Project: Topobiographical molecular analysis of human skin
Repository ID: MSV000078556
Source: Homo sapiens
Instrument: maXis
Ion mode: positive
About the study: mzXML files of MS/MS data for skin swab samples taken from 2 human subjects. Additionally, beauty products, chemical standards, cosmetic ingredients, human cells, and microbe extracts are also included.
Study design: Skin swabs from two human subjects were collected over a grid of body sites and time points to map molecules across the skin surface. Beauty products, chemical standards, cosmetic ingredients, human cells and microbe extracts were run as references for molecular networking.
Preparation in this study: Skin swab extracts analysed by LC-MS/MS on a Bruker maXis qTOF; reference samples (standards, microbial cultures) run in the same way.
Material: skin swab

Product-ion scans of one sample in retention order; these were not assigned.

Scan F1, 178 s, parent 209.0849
```
• 117.035[23]
• 119.049[26]
• 123.045[14]
• 133.030[15]
• 134.043[22]
• 137.060[16]
• 137.101[16]
• 145.028[34]
• 147.041[17]
• 149.059[55]
• 149.098[15]
• 159.053[20]
• 177.055[100]
• 178.055[20]
• 181.086[39]
• 191.071[69]
• 192.073[32]
• 207.095[19]
```

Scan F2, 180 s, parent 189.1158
```
• 93.070[6]
• 97.101[11]
• 98.108[6]
• 107.082[6]
• 115.052[5]
• 121.975[6]
• 125.096[100]
• 125.117[5]
• 126.101[6]
• 135.083[12]
• 143.106[11]
• 153.090[17]
• 167.979[11]
• 170.062[5]
• 171.101[46]
• 172.107[10]
• 176.070[7]
• 187.127[7]
```

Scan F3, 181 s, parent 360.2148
```
• 105.032[13]
• 133.086[10]
• 163.074[42]
• 166.091[15]
• 196.088[9]
• 210.113[10]
• 219.128[7]
• 233.063[7]
• 254.140[13]
• 277.095[10]
• 329.192[8]
• 340.203[8]
• 340.709[9]
• 343.160[8]
• 348.724[11]
• 351.199[100]
• 351.700[31]
• 352.204[11]
```

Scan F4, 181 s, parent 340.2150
```
• 102.070[9]
• 105.032[13]
• 133.087[72]
• 146.091[11]
• 155.098[34]
• 163.075[38]
• 164.107[16]
• 177.112[100]
• 181.056[9]
• 185.114[9]
• 199.129[44]
• 221.139[51]
• 243.153[33]
• 265.167[24]
• 325.165[9]
• 328.212[11]
• 338.112[26]
• 338.192[17]
```

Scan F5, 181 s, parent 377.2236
```
• 107.084[9]
• 108.089[8]
• 120.079[6]
• 125.096[18]
• 135.080[5]
• 143.110[8]
• 153.091[7]
• 158.063[5]
• 171.102[100]
• 172.106[11]
• 189.112[83]
• 190.118[16]
• 213.171[6]
• 261.035[6]
• 281.124[6]
• 283.044[6]
• 292.004[5]
• 375.193[7]
```

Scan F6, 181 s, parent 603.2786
```
• 147.065[5]
• 187.077[5]
• 191.041[6]
• 209.050[17]
• 227.060[54]
• 245.070[61]
• 246.068[6]
• 263.081[22]
• 264.081[14]
• 265.096[5]
• 341.044[5]
• 415.164[100]
• 416.168[27]
• 417.168[8]
• 419.148[6]
• 433.168[10]
• 511.187[5]
• 601.277[5]
```

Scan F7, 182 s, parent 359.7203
```
• 105.034[20]
• 133.085[25]
• 163.050[12]
• 163.076[53]
• 165.083[11]
• 171.117[12]
• 189.111[12]
• 203.133[11]
• 210.120[21]
• 276.156[18]
• 340.209[47]
• 340.717[17]
• 343.146[12]
• 349.218[13]
• 351.200[100]
• 351.700[15]
• 352.204[15]
• 357.160[24]
```

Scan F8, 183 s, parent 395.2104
```
• 122.070[22]
• 135.121[24]
• 137.062[21]
• 139.076[22]
• 175.103[20]
• 186.080[22]
• 208.100[28]
• 217.096[22]
• 229.119[21]
• 235.001[24]
• 241.065[23]
• 261.132[21]
• 296.146[26]
• 311.164[27]
• 350.036[25]
• 391.189[32]
• 392.699[32]
• 393.189[100]
```

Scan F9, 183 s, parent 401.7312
```
• 167.071[12]
• 217.087[13]
• 219.125[11]
• 283.191[9]
• 310.116[10]
• 318.176[9]
• 382.223[29]
• 382.717[16]
• 383.145[14]
• 383.228[16]
• 383.721[13]
• 390.728[23]
• 391.235[38]
• 391.739[19]
• 393.210[100]
• 393.711[33]
• 394.214[15]
• 399.241[13]
```

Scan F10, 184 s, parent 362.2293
```
• 102.071[12]
• 105.035[12]
• 124.083[8]
• 131.069[16]
• 133.087[100]
• 134.091[16]
• 146.092[12]
• 155.099[26]
• 163.075[49]
• 164.079[11]
• 177.112[48]
• 199.126[34]
• 221.139[35]
• 243.149[25]
• 244.154[13]
• 265.162[11]
• 345.152[8]
• 354.218[8]
```

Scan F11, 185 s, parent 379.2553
```
• 133.086[20]
• 177.108[12]
• 188.100[14]
• 199.125[8]
• 200.126[8]
• 210.119[11]
• 254.145[13]
• 261.133[9]
• 265.169[10]
• 313.665[7]
• 351.193[8]
• 362.222[65]
• 362.727[18]
• 370.737[28]
• 371.232[25]
• 371.737[24]
• 373.214[100]
• 373.713[31]
```

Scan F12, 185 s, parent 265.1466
```
• 107.048[27]
• 111.082[27]
• 120.976[26]
• 123.082[22]
• 129.055[28]
• 135.079[25]
• 145.066[24]
• 155.106[28]
• 159.117[22]
• 165.057[30]
• 172.992[26]
• 173.120[24]
• 182.061[33]
• 189.119[28]
• 209.119[100]
• 249.149[42]
• 250.146[26]
• 263.129[34]
```

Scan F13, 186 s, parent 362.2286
```
• 92.058[12]
• 102.070[11]
• 105.032[25]
• 124.076[12]
• 131.068[12]
• 133.086[36]
• 163.075[100]
• 164.078[15]
• 177.113[63]
• 178.115[13]
• 199.126[22]
• 221.139[67]
• 243.152[20]
• 309.191[15]
• 318.691[13]
• 326.234[35]
• 344.167[13]
• 362.224[47]
```

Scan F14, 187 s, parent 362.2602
```
• 105.034[41]
• 137.062[17]
• 149.059[18]
• 150.065[16]
• 163.074[100]
• 164.082[18]
• 183.063[18]
• 185.013[22]
• 201.134[18]
• 204.080[20]
• 209.112[17]
• 236.078[17]
• 243.097[16]
• 248.146[32]
• 269.108[18]
• 291.193[16]
• 326.233[53]
• 331.685[17]
```

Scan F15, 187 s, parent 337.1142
```
• 123.029[53]
• 135.082[53]
• 141.097[60]
• 143.076[53]
• 150.058[50]
• 169.071[50]
• 199.115[50]
• 228.130[53]
• 228.226[50]
• 234.121[60]
• 242.084[53]
• 263.105[50]
• 285.121[50]
• 304.186[60]
• 320.146[60]
• 321.870[63]
• 322.205[60]
• 335.188[100]
```

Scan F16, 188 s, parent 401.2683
```
• 133.087[10]
• 177.111[15]
• 188.100[12]
• 218.097[9]
• 232.130[15]
• 254.133[7]
• 276.157[7]
• 349.716[7]
• 384.235[41]
• 384.730[10]
• 391.223[14]
• 392.748[71]
• 393.250[32]
• 393.752[10]
• 395.226[100]
• 395.726[30]
• 396.226[8]
• 401.263[19]
```

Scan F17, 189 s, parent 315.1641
```
• 106.077[8]
• 107.049[100]
• 108.052[13]
• 133.065[59]
• 135.077[7]
• 145.110[7]
• 149.060[42]
• 151.044[10]
• 155.070[8]
• 183.087[7]
• 185.097[7]
• 191.107[20]
• 209.092[8]
• 237.095[16]
• 283.051[7]
• 290.156[8]
• 295.131[9]
• 297.148[11]
```

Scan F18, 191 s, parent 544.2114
```
• 125.060[10]
• 133.085[20]
• 140.048[19]
• 153.055[32]
• 160.991[14]
• 171.066[15]
• 181.051[100]
• 182.054[22]
• 185.081[19]
• 199.062[12]
• 233.077[26]
• 239.142[18]
• 243.123[16]
• 283.080[10]
• 327.199[12]
• 337.107[37]
• 337.167[11]
• 343.102[53]
```

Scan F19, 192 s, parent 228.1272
```
• 105.033[35]
• 149.061[100]
• 150.064[17]
• 151.067[4]
• 207.056[5]
• 211.095[8]
```

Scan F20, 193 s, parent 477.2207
```
• 183.080[5]
• 195.079[6]
• 199.076[7]
• 205.104[6]
• 209.097[8]
• 211.076[11]
• 213.090[6]
• 219.080[6]
• 223.076[15]
• 233.096[6]
• 237.091[21]
• 251.106[6]
• 261.126[6]
• 279.139[83]
• 280.141[19]
• 297.150[100]
• 298.152[26]
• 315.158[9]
```

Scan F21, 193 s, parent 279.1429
```
• 115.053[21]
• 165.068[24]
• 167.084[16]
• 189.069[21]
• 190.076[26]
• 191.086[28]
• 194.070[21]
• 197.062[16]
• 199.074[22]
• 202.079[22]
• 211.077[38]
• 219.077[19]
• 223.078[30]
• 237.092[34]
• 249.075[25]
• 251.106[45]
• 267.089[34]
• 279.139[100]
```

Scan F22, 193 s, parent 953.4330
```
• 99.079[12]
• 199.075[14]
• 211.076[24]
• 213.089[12]
• 223.074[29]
• 225.095[15]
• 237.093[22]
• 251.109[9]
• 261.127[12]
• 262.134[9]
• 279.139[61]
• 280.140[16]
• 297.149[100]
• 298.150[21]
• 315.159[76]
• 316.164[19]
• 477.213[31]
• 629.313[16]
```

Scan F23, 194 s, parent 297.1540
```
• 99.080[9]
• 109.102[10]
• 165.068[12]
• 194.073[9]
• 197.065[9]
• 199.075[9]
• 211.074[16]
• 213.092[8]
• 218.074[9]
• 223.076[21]
• 224.081[12]
• 231.082[8]
• 237.092[42]
• 238.093[11]
• 250.095[8]
• 257.245[20]
• 279.138[100]
• 297.150[74]
```

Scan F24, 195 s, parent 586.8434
```
• 95.050[31]
• 181.051[34]
• 282.153[31]
• 305.161[56]
• 343.106[53]
• 365.132[42]
• 393.210[29]
• 567.831[37]
• 569.342[28]
• 575.843[67]
• 578.319[89]
• 578.824[98]
• 579.329[46]
• 579.367[29]
• 579.827[39]
• 584.287[29]
• 584.357[97]
• 584.857[100]
```

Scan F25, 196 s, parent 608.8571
```
• 133.086[25]
• 137.062[36]
• 243.081[34]
• 265.145[34]
• 267.154[43]
• 313.097[27]
• 337.100[25]
• 349.188[30]
• 393.206[26]
• 577.230[30]
• 589.350[47]
• 595.232[28]
• 597.857[76]
• 598.360[65]
• 600.335[70]
• 600.834[100]
• 606.370[79]
• 606.868[39]
```

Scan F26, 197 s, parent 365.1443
```
• 97.992[26]
• 111.055[28]
• 127.075[24]
• 135.038[24]
• 159.082[26]
• 166.093[27]
• 183.109[24]
• 189.086[28]
• 195.093[26]
• 243.106[26]
• 245.141[27]
• 251.126[100]
• 252.128[47]
• 269.219[26]
• 293.136[40]
• 309.165[54]
• 326.240[28]
• 363.177[73]
```

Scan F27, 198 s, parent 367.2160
```
• 125.055[7]
• 139.041[8]
• 143.036[8]
• 143.091[9]
• 179.117[8]
• 251.127[25]
• 252.141[8]
• 267.272[8]
• 293.126[12]
• 309.164[13]
• 319.232[9]
• 347.211[10]
• 347.237[9]
• 349.185[8]
• 349.211[8]
• 349.259[8]
• 365.136[100]
• 365.188[22]
```

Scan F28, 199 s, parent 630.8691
```
• 133.088[44]
• 155.075[19]
• 214.162[18]
• 220.074[19]
• 261.125[22]
• 393.211[21]
• 437.238[38]
• 454.244[20]
• 529.564[19]
• 556.184[19]
• 618.055[19]
• 619.873[45]
• 620.370[78]
• 622.351[98]
• 622.856[100]
• 623.349[23]
• 628.386[95]
• 628.885[98]
```

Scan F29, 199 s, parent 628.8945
```
• 165.057[15]
• 183.039[15]
• 205.130[15]
• 265.148[44]
• 287.156[16]
• 305.155[18]
• 349.185[24]
• 437.235[30]
• 439.168[15]
• 487.729[15]
• 580.320[16]
• 589.354[16]
• 619.867[100]
• 620.373[22]
• 620.868[22]
• 622.341[56]
• 622.855[21]
• 623.353[36]
```

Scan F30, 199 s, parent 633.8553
```
• 110.072[16]
• 201.106[16]
• 279.164[16]
• 305.157[16]
• 319.698[17]
• 349.188[30]
• 365.136[16]
• 437.236[22]
• 507.800[15]
• 613.783[16]
• 622.344[67]
• 622.852[88]
• 623.365[18]
• 623.832[24]
• 630.334[19]
• 630.857[100]
• 631.362[76]
• 631.862[28]
```

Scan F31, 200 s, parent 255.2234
```
• 97.972[58]
• 105.033[67]
• 112.969[61]
• 113.060[61]
• 124.123[64]
• 135.110[64]
• 139.107[58]
• 142.006[64]
• 161.994[61]
• 170.104[61]
• 186.064[61]
• 187.169[61]
• 191.056[61]
• 230.047[100]
• 237.120[64]
• 239.130[67]
• 239.158[97]
• 252.035[100]
```

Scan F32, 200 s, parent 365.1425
```
• 101.048[60]
• 107.085[57]
• 113.098[57]
• 147.080[57]
• 151.095[57]
• 185.105[63]
• 215.179[69]
• 217.070[60]
• 239.124[57]
• 242.109[63]
• 247.124[63]
• 251.126[94]
• 265.147[66]
• 281.144[69]
• 283.201[63]
• 289.184[66]
• 309.167[100]
• 334.140[63]
```

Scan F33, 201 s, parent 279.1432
```
• 105.031[15]
• 107.050[16]
• 116.065[16]
• 133.064[17]
• 141.072[20]
• 146.069[13]
• 153.064[14]
• 178.082[15]
• 181.060[15]
• 199.075[24]
• 209.097[13]
• 211.075[100]
• 213.092[13]
• 225.091[42]
• 232.169[17]
• 237.091[55]
• 238.096[34]
• 239.104[19]
```

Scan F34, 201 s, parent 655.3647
```
• 113.058[16]
• 133.087[27]
• 337.094[23]
• 338.149[27]
• 349.189[22]
• 359.080[17]
• 393.205[20]
• 437.240[41]
• 501.182[17]
• 547.334[18]
• 565.278[20]
• 642.879[18]
• 644.357[43]
• 645.369[20]
• 652.347[47]
• 652.873[77]
• 653.321[27]
• 653.375[100]
```

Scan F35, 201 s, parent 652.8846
```
• 133.085[18]
• 261.130[23]
• 337.103[18]
• 337.141[37]
• 338.108[15]
• 338.141[18]
• 348.078[14]
• 535.846[13]
• 593.326[11]
• 633.366[17]
• 641.887[36]
• 642.370[12]
• 644.363[15]
• 644.870[13]
• 645.358[14]
• 650.397[64]
• 650.897[15]
• 652.876[100]
```

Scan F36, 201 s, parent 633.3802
```
• 103.038[60]
• 109.061[65]
• 113.059[78]
• 133.086[72]
• 149.059[62]
• 232.138[67]
• 240.136[60]
• 256.147[67]
• 297.153[90]
• 309.161[65]
• 349.103[60]
• 351.205[98]
• 352.883[67]
• 366.134[83]
• 569.294[65]
• 604.249[70]
• 630.860[83]
• 631.294[100]
```

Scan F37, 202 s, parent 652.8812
```
• 100.055[18]
• 133.084[23]
• 134.091[19]
• 195.127[18]
• 315.164[18]
• 337.105[73]
• 337.145[19]
• 341.163[20]
• 350.193[18]
• 351.216[20]
• 501.097[19]
• 546.525[18]
• 553.654[19]
• 565.283[23]
• 644.350[25]
• 650.394[49]
• 650.900[42]
• 652.873[100]
```

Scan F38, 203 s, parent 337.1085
```
• 106.949[25]
• 135.112[24]
• 141.057[24]
• 201.089[23]
• 209.121[23]
• 225.167[30]
• 227.140[30]
• 228.130[24]
• 229.164[24]
• 243.097[27]
• 259.167[17]
• 260.182[23]
• 277.140[22]
• 303.118[23]
• 308.158[24]
• 313.944[24]
• 321.171[40]
• 335.183[100]
```

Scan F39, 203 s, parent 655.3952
```
• 133.089[100]
• 177.115[46]
• 179.106[31]
• 180.129[37]
• 199.101[31]
• 205.050[35]
• 241.246[32]
• 243.125[45]
• 257.141[31]
• 259.166[29]
• 313.155[33]
• 357.183[29]
• 391.136[29]
• 500.144[31]
• 602.339[32]
• 652.868[59]
• 653.213[42]
• 653.837[33]
```

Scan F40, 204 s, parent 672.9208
```
• 99.045[45]
• 111.042[47]
• 113.062[73]
• 133.087[65]
• 172.104[45]
• 189.124[45]
• 235.128[47]
• 305.161[78]
• 365.131[67]
• 402.095[47]
• 481.266[53]
• 483.193[53]
• 525.282[53]
• 541.317[53]
• 663.900[100]
• 664.389[78]
• 666.369[84]
• 666.874[98]
```

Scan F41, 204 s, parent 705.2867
```
• 131.085[8]
• 133.085[5]
• 137.058[5]
• 155.070[10]
• 181.049[100]
• 182.053[18]
• 187.145[7]
• 199.062[9]
• 221.140[5]
• 225.071[5]
• 307.075[5]
• 325.086[9]
• 327.158[11]
• 343.100[34]
• 344.105[8]
• 345.165[5]
• 365.139[10]
• 366.143[5]
```

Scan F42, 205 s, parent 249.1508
```
• 117.054[20]
• 149.961[23]
• 154.024[22]
• 155.105[23]
• 169.071[22]
• 188.062[32]
• 189.998[100]
• 192.002[23]
• 195.118[23]
• 208.073[30]
• 210.033[23]
• 213.088[24]
• 216.122[25]
• 224.076[25]
• 225.131[30]
• 247.133[41]
• 247.168[23]
```

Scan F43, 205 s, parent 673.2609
```
• 133.087[9]
• 140.048[8]
• 153.055[8]
• 171.067[10]
• 177.113[8]
• 181.049[100]
• 182.054[7]
• 199.060[19]
• 200.057[10]
• 287.126[7]
• 313.092[14]
• 331.154[24]
• 337.722[7]
• 343.102[31]
• 343.148[8]
• 385.155[7]
• 421.174[7]
• 655.895[15]
```

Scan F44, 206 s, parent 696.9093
```
• 133.089[29]
• 203.107[25]
• 209.144[21]
• 261.128[22]
• 293.185[25]
• 305.151[39]
• 349.180[33]
• 351.194[31]
• 482.273[22]
• 507.271[24]
• 525.293[24]
• 633.107[22]
• 685.921[36]
• 686.421[24]
• 686.922[36]
• 689.386[29]
• 694.425[100]
• 694.923[76]
```

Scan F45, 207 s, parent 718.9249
```
• 107.087[13]
• 125.060[18]
• 133.085[22]
• 305.151[13]
• 335.086[13]
• 463.260[23]
• 481.259[15]
• 506.913[14]
• 586.509[15]
• 636.729[15]
• 707.934[16]
• 708.431[18]
• 710.407[25]
• 710.890[16]
• 711.393[19]
• 716.438[54]
• 716.937[65]
• 718.917[100]
```

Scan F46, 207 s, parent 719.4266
```
• 133.066[15]
• 133.088[20]
• 167.111[25]
• 181.049[19]
• 337.097[21]
• 343.104[25]
• 379.161[16]
• 438.234[17]
• 451.152[16]
• 690.176[16]
• 707.927[36]
• 708.431[24]
• 708.929[20]
• 710.896[51]
• 711.910[17]
• 716.434[83]
• 716.936[100]
• 717.441[45]
```

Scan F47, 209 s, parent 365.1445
```
• 121.037[53]
• 121.094[50]
• 167.071[58]
• 205.078[55]
• 213.119[55]
• 223.045[53]
• 235.022[58]
• 240.096[58]
• 243.094[53]
• 247.103[50]
• 250.131[58]
• 261.074[53]
• 288.087[50]
• 307.142[53]
• 348.424[53]
• 351.168[58]
• 363.168[100]
• 363.221[55]
```

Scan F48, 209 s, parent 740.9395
```
• 119.085[17]
• 131.073[17]
• 133.089[46]
• 136.087[22]
• 261.058[18]
• 380.216[27]
• 420.754[20]
• 437.232[22]
• 438.285[17]
• 651.244[20]
• 695.218[30]
• 730.936[20]
• 732.404[31]
• 732.924[18]
• 738.445[100]
• 738.946[49]
• 739.225[70]
• 739.319[42]
```

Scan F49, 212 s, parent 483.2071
```
• 97.028[50]
• 108.052[50]
• 125.091[48]
• 137.062[55]
• 179.128[48]
• 180.087[48]
• 189.121[50]
• 232.069[55]
• 278.145[48]
• 283.170[100]
• 284.175[48]
• 297.105[48]
• 302.185[55]
• 319.151[48]
• 400.674[57]
• 420.864[57]
• 442.164[64]
• 481.198[52]
```

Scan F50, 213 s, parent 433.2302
```
• 107.050[13]
• 131.048[10]
• 133.064[15]
• 147.080[8]
• 157.061[9]
• 167.068[8]
• 173.096[8]
• 187.109[24]
• 189.128[9]
• 213.126[11]
• 239.088[8]
• 307.170[100]
• 308.174[18]
• 319.167[9]
• 325.181[9]
• 349.180[20]
• 361.180[18]
• 379.186[10]
```

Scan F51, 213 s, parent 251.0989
```
• 107.047[71]
• 128.029[50]
• 153.018[44]
• 161.097[46]
• 170.048[100]
• 174.063[46]
• 179.077[60]
• 188.079[56]
• 200.073[58]
• 211.066[44]
• 222.057[50]
• 228.933[48]
• 231.068[60]
• 233.080[100]
• 235.159[46]
• 242.087[46]
• 243.106[50]
• 249.144[83]
```

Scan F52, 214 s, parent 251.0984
```
• 95.087[26]
• 97.032[26]
• 107.048[67]
• 109.059[22]
• 116.988[21]
• 145.052[23]
• 146.996[24]
• 151.044[22]
• 153.023[38]
• 175.022[23]
• 179.069[24]
• 198.076[22]
• 225.080[23]
• 231.072[35]
• 233.176[23]
• 247.075[29]
• 249.079[62]
• 249.144[100]
```

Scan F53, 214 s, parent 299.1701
```
• 107.049[25]
• 115.055[15]
• 165.070[13]
• 197.061[23]
• 198.059[14]
• 198.186[11]
• 199.076[10]
• 203.056[10]
• 207.084[10]
• 210.072[14]
• 211.076[100]
• 212.078[34]
• 225.090[26]
• 239.102[15]
• 257.253[21]
• 258.251[10]
• 281.151[57]
• 282.156[11]
```

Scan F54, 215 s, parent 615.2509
```
• 98.972[9]
• 103.038[9]
• 133.085[13]
• 145.081[8]
• 173.090[8]
• 182.061[9]
• 193.071[8]
• 246.051[9]
• 251.088[9]
• 266.158[8]
• 282.138[8]
• 283.164[10]
• 303.119[11]
• 345.062[8]
• 423.196[10]
• 569.717[9]
• 612.237[12]
• 615.243[100]
```

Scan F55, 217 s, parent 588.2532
```
• 103.053[11]
• 121.063[17]
• 131.047[11]
• 133.086[11]
• 152.108[13]
• 177.115[13]
• 249.150[12]
• 261.132[10]
• 279.689[10]
• 282.150[100]
• 283.153[23]
• 335.184[11]
• 371.229[10]
• 415.242[12]
• 458.201[11]
• 526.236[16]
• 551.332[11]
• 588.246[62]
```

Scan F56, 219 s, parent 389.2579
```
• 127.115[78]
• 149.098[89]
• 181.083[78]
• 184.052[82]
• 215.135[74]
• 231.122[93]
• 245.127[78]
• 255.178[78]
• 266.125[78]
• 279.234[85]
• 309.116[74]
• 310.070[74]
• 336.237[85]
• 354.126[82]
• 355.225[89]
• 370.180[93]
• 373.193[100]
• 387.169[85]
```

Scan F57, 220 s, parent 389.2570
```
• 123.047[5]
• 139.071[5]
• 149.020[6]
• 157.012[5]
• 159.079[5]
• 170.083[5]
• 183.103[5]
• 217.082[19]
• 235.101[7]
• 279.167[6]
• 286.089[6]
• 291.111[5]
• 313.092[5]
• 316.199[6]
• 321.075[5]
• 341.188[5]
• 352.114[6]
• 389.252[100]
```

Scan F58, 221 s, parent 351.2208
```
• 142.169[16]
• 151.047[14]
• 151.095[16]
• 161.132[15]
• 179.112[14]
• 192.089[18]
• 195.098[15]
• 217.082[14]
• 224.073[22]
• 263.105[16]
• 265.105[16]
• 266.960[14]
• 275.136[19]
• 307.213[20]
• 335.188[18]
• 335.232[14]
• 349.158[16]
• 349.199[100]
```

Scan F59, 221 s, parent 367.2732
```
• 117.094[8]
• 165.129[8]
• 195.102[8]
• 201.002[10]
• 203.025[7]
• 209.161[10]
• 241.089[8]
• 243.174[8]
• 249.152[8]
• 261.022[7]
• 267.158[9]
• 271.065[7]
• 291.098[8]
• 325.318[8]
• 327.156[8]
• 350.229[7]
• 365.137[100]
• 365.193[19]
```

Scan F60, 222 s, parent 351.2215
```
• 106.071[19]
• 107.052[18]
• 157.102[20]
• 158.961[21]
• 165.095[18]
• 211.134[19]
• 217.158[22]
• 239.124[19]
• 251.179[18]
• 273.148[19]
• 293.147[18]
• 295.193[23]
• 299.206[19]
• 309.073[19]
• 324.730[21]
• 331.153[19]
• 349.154[38]
• 349.198[100]
```
